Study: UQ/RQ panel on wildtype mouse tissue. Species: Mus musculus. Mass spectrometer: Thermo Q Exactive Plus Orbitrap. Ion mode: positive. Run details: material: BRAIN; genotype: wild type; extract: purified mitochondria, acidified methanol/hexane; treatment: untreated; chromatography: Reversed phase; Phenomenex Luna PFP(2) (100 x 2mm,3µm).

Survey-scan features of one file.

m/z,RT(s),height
880.722,377,4.0e5
922.788,382,4.5e5
840.553,382,3.8e5
943.716,382,1.7e5
927.742,382,1.5e5
896.772,385,2.5e5
898.782,387,2.9e5
840.691,387,1.9e5
872.773,388,2.5e5
841.555,400,1.8e5
666.602,404,1.6e5
641.592,407,2.2e5
640.589,409,5.0e5
668.620,412,6.2e5
610.574,412,2.1e5
900.804,418,1.9e5
874.788,420,2.6e5
879.755,420,1.9e5
895.715,421,1.7e5
832.242,422,1.1e6
612.611,426,2.4e5
638.606,436,3.0e5
610.586,437,1.5e5
696.651,440,4.9e5
666.639,449,2.7e5
908.260,502,2.9e5
906.261,503,3.7e5
909.261,503,1.7e5
808.481,581,4.0e5
786.499,582,2.5e6
812.512,582,1.1e6
608.385,582,6.1e5
652.411,582,3.5e5
696.437,582,2.3e5
828.499,582,3.4e5
613.339,582,2.4e5
657.364,582,1.6e5
814.521,582,2.6e5
836.597,582,2.4e5
722.508,582,1.7e5
816.550,582,9.1e5
833.590,582,3.9e5
802.474,582,6.5e5
819.488,582,3.5e5
794.573,582,1.7e5
764.523,582,5.6e7
790.537,582,2.1e7
840.556,582,1.9e6
805.989,582,1.5e6
649.518,582,1.1e6
926.756,582,5.0e5
817.563,582,4.4e5
764.232,582,3.7e5
885.450,582,3.6e5
828.485,582,3.1e5
764.747,582,3.1e5
809.609,582,2.9e5
798.592,582,2.6e5
813.955,582,1.7e5
623.502,583,3.1e6
792.980,583,1.8e6
857.419,583,5.5e5
764.813,583,3.8e5
820.009,583,2.5e5
889.438,583,1.7e5
818.992,583,3.7e5
801.512,583,1.7e5
814.670,583,1.6e5
908.916,583,1.5e5
859.436,583,7.7e5
834.451,583,5.5e5
756.586,583,3.1e5
927.759,583,2.8e5
886.453,583,2.5e5
980.372,583,1.6e5
897.474,583,1.5e5
821.440,583,3.7e6
820.440,583,1.9e6
624.505,583,1.3e6
772.529,583,2.8e5
883.430,583,2.3e5
902.747,583,2.3e5
758.601,583,2.0e5
839.934,583,1.8e5
847.455,583,1.4e6
821.934,583,6.0e5
867.442,583,3.8e5
820.934,583,2.9e5
814.548,583,2.4e5
842.585,583,2.4e5
852.442,583,2.1e5
818.565,583,1.8e5
826.449,583,3.8e5
803.480,583,3.6e5
970.368,583,3.4e5
764.292,583,3.0e5
809.013,583,2.2e5
835.943,583,1.8e5
847.962,583,1.7e5
815.527,583,1.6e5
757.593,583,1.5e5
813.931,583,3.6e5
858.414,583,3.2e5
753.563,583,2.7e5
851.460,583,2.3e5
830.995,583,1.7e5
802.018,583,1.6e5
806.454,583,7.6e5
780.982,583,4.5e5
954.366,583,1.7e5
804.975,583,1.6e5
900.741,584,1.2e6
823.444,584,1.0e6
846.456,584,7.7e5
829.485,584,3.5e5
812.937,584,3.0e5
720.561,584,2.8e5
833.446,584,1.9e5
716.555,584,1.8e5
801.018,584,1.7e5
896.457,584,1.6e5
810.479,584,1.5e5
794.470,584,5.8e5
769.553,584,4.8e5
783.999,584,3.6e5
794.990,584,3.6e5
813.453,584,3.4e5
763.617,584,2.7e5
807.999,584,2.1e5
704.555,584,1.8e5
796.587,584,2.6e6
805.446,584,1.5e6
784.987,584,9.7e5
832.592,584,7.7e5
754.576,584,5.7e5
798.462,584,4.5e5
892.461,584,3.5e5
702.543,584,3.4e5
797.451,584,3.4e5
789.641,584,3.3e5
850.459,584,3.0e5
827.447,584,2.6e5
791.012,584,2.3e5
789.011,584,2.3e5
781.485,584,2.2e5
842.560,584,1.9e5
862.464,584,1.6e5
744.559,584,1.6e5
797.994,584,6.0e5
730.573,584,5.3e5
831.461,584,4.2e5
844.440,584,3.1e5
784.481,584,2.5e5
841.431,584,2.2e5
870.452,584,2.2e5
853.474,584,2.1e5
842.977,584,1.5e5
746.571,584,3.5e6
780.590,584,2.1e6
835.606,584,7.9e5
728.559,584,7.6e5
752.555,584,6.5e5
893.460,584,5.8e5
809.606,584,3.8e5
830.462,584,3.5e5
776.002,584,3.4e5
776.997,584,3.2e5
825.452,584,3.2e5
804.585,584,2.8e5
789.492,584,2.7e5
828.987,584,2.4e5
884.428,584,2.4e5
758.599,584,2.2e5
786.993,584,1.8e5
655.565,584,1.8e5
792.003,584,1.7e5
801.026,584,1.7e5
863.488,584,1.6e5
839.949,584,1.6e5
865.455,584,1.5e5
748.528,584,3.6e7
766.535,584,1.4e7
740.523,584,1.1e7
607.507,584,7.9e5
605.548,584,3.7e5
874.728,584,1.9e5
768.003,584,1.7e5
773.489,584,1.6e5
801.507,584,1.5e5
887.440,584,1.5e5
804.450,584,9.5e5
784.580,584,4.2e5
843.436,584,3.6e5
869.457,584,2.8e5
832.456,584,2.7e5
813.695,584,2.3e5
857.949,584,2.2e5
866.446,584,1.8e5
790.008,584,1.7e5
854.473,584,1.6e5
856.961,584,1.5e5
880.515,584,6.0e5
861.448,584,2.8e5
845.445,584,2.6e5
748.808,584,2.2e5
849.957,584,1.6e5
806.570,585,2.8e6
833.590,585,4.3e5
812.613,585,3.0e5
798.458,585,1.5e5
788.637,585,6.7e5
832.588,586,7.8e5
787.618,586,3.5e5
762.605,586,1.1e6
812.516,586,2.9e5
814.685,586,1.9e5
802.455,586,1.7e5
814.666,586,1.9e5
789.642,586,3.1e5
797.598,586,4.7e5
813.680,586,3.3e5
814.687,587,1.5e5
838.548,587,7.1e5
788.620,587,4.7e5
836.541,588,4.6e6
839.553,588,1.7e5
859.532,589,2.4e5
814.692,590,1.5e5
856.413,590,2.8e5
840.422,590,2.7e5
839.412,590,2.2e5
763.597,590,1.9e5
830.413,590,1.6e5
854.411,591,2.2e5
890.459,592,2.3e5
838.417,592,4.1e5
864.435,593,2.5e5
866.445,593,1.8e5
913.443,593,1.7e5
763.618,594,2.2e5
600.507,595,3.2e5
858.522,596,2.1e5
797.595,596,2.5e5
858.535,596,2.2e5
787.468,597,1.6e5
802.437,598,2.2e5
763.603,598,1.9e5
787.493,598,1.6e5
812.503,601,5.6e5
756.551,601,1.1e6
828.561,601,4.2e5
793.482,601,3.6e5
805.563,601,3.4e5
918.549,601,2.3e5
856.598,601,1.6e5
830.575,601,2.5e5
892.520,601,1.7e5
786.494,601,7.5e5
860.535,601,2.6e5
903.498,601,1.5e5
770.508,601,2.8e6
796.518,601,1.4e6
788.504,601,1.2e6
858.523,601,7.3e5
792.481,601,7.2e5
804.559,601,6.4e5
881.512,601,6.2e5
762.496,601,5.2e5
818.503,601,4.2e5
763.486,601,2.8e5
829.566,601,2.2e5
802.581,601,1.6e5
814.515,601,1.5e5
797.522,602,7.4e5
882.513,602,3.2e5
772.509,602,4.8e5
909.545,602,4.2e5
907.521,602,3.0e5
859.536,602,6.1e5
813.534,602,3.1e5
903.574,602,1.8e5
876.563,603,4.8e5
787.496,603,3.8e5
905.598,603,2.5e5
798.534,603,4.3e5
904.591,603,4.9e5
799.540,604,1.8e5
802.438,604,2.3e5
874.479,604,1.8e5
629.546,604,1.7e5
804.560,604,1.7e5
887.568,606,3.2e5
812.594,607,2.2e5
902.585,607,3.8e5
625.518,608,8.4e5
796.572,608,4.3e5
690.506,609,1.8e5
888.578,609,1.6e5
626.521,610,3.9e5
797.578,611,2.0e5
814.687,611,1.5e5
902.572,612,4.1e5
812.594,612,2.6e5
902.581,612,3.7e5
885.553,613,2.8e5
886.564,614,1.6e5
797.581,614,2.1e5
814.665,615,1.6e5
796.570,618,3.8e5
772.525,618,2.2e5
763.609,618,3.2e5
796.537,619,4.0e5
813.678,620,2.4e5
797.546,620,1.9e5
804.580,620,1.9e5
796.545,621,3.8e5
716.523,621,6.4e5
788.615,621,5.6e5
774.542,621,9.5e6
813.524,621,1.5e5
813.696,622,2.4e5
633.524,622,1.9e5
813.536,622,1.6e5
717.525,624,3.0e5
703.574,624,2.4e5
814.686,624,1.5e5
796.532,625,3.8e5
902.570,627,3.2e5
797.529,627,1.9e5
813.531,627,1.6e5
796.546,627,3.5e5
778.541,628,1.3e6
779.543,630,6.2e5
788.637,630,5.3e5
789.622,631,2.3e5
724.528,632,9.5e6
789.642,632,2.3e5
796.580,633,2.9e5
789.619,633,2.1e5
788.613,634,5.0e5
725.531,635,4.4e6
763.583,635,3.5e5
789.618,635,2.3e5
763.564,636,3.8e5
752.550,637,2.3e6
789.617,637,2.3e5
814.688,637,1.5e5
788.613,637,4.9e5
750.543,637,1.8e7
776.553,637,2.3e6
609.524,637,4.9e5
762.598,638,1.4e6
773.523,638,3.7e5
610.526,638,2.3e5
788.637,638,5.4e5
812.543,638,2.5e5
788.613,639,5.3e5
788.636,639,5.0e5
777.560,640,1.0e6
772.518,640,7.6e5
743.541,640,4.1e5
814.522,641,3.3e5
674.512,642,2.2e5
754.539,643,8.7e5
744.549,643,1.5e5
755.542,644,4.0e5
763.546,645,8.6e5
750.644,647,1.8e5
818.568,653,1.8e5
818.564,656,1.8e5
818.575,656,1.8e5
848.471,658,9.6e5
759.576,659,1.6e5
818.574,660,2.2e5
793.797,661,1.5e5
793.245,661,1.5e5
882.534,663,1.6e5
793.796,663,1.5e5
792.307,664,2.0e5
793.797,665,1.6e5
793.246,668,1.5e5
812.027,668,2.0e5
793.797,668,1.7e5
877.508,669,1.8e5
793.797,669,1.6e5
793.245,671,1.6e5
793.245,672,1.5e5
759.554,675,1.8e5
759.555,678,1.9e5
793.245,679,1.5e5
759.576,680,2.1e5
759.555,681,2.1e5
884.534,681,1.6e5
882.533,683,1.5e5
759.577,684,1.8e5
884.555,684,1.8e5
884.535,685,1.8e5
759.577,688,2.2e5
